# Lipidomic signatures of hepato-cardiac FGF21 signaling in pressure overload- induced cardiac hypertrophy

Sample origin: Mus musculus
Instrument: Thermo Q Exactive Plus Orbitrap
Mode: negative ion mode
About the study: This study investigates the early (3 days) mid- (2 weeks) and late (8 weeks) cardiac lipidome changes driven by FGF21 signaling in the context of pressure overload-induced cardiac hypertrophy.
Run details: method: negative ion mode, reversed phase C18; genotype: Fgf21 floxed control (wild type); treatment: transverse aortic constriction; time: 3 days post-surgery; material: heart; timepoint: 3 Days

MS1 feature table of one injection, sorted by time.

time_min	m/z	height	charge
12.93	245.0043	7.6e4	-
12.93	754.5671	7.5e4	-
12.94	914.6052	1.3e5	1
12.94	190.8584	6.3e4	-
12.95	662.5743	7.5e4	-
12.96	214.9932	1.0e5	-
12.96	307.0027	8.5e4	-
12.96	431.0329	6.4e4	-
12.97	806.6490	2.4e5	1
12.97	212.9974	1.2e5	-
12.97	391.0022	8.5e4	-
12.97	399.0104	8.2e4	-
12.97	567.0285	7.1e4	-
12.97	266.9901	6.5e4	-
12.97	625.0317	6.4e4	-
12.98	176.9971	9.7e4	-
12.98	1042.4152	7.3e4	1
12.98	347.0140	7.0e4	-
12.98	329.0037	6.5e4	-
12.98	274.9962	6.4e4	-
12.99	714.5456	1.6e5	1
12.99	356.9996	1.1e5	-
13.01	892.4875	2.3e5	-
13.01	353.0248	9.1e4	-
13.01	883.4563	9.1e4	-
13.01	264.9911	8.3e4	-
13.01	359.0143	6.9e4	-
13.02	812.5438	1.5e5	1
13.02	812.5826	1.3e5	1
13.02	1490.1179	1.0e5	1
13.02	358.9956	9.4e4	-
13.02	629.0255	8.1e4	-
13.02	295.0016	7.4e4	-
13.02	277.0109	7.3e4	-
13.02	573.0378	7.1e4	-
13.03	782.5726	1.2e5	-
13.03	890.6300	9.7e4	1
13.03	647.0351	6.5e4	-
13.04	885.6428	1.7e5	1
13.04	760.5661	1.5e5	1
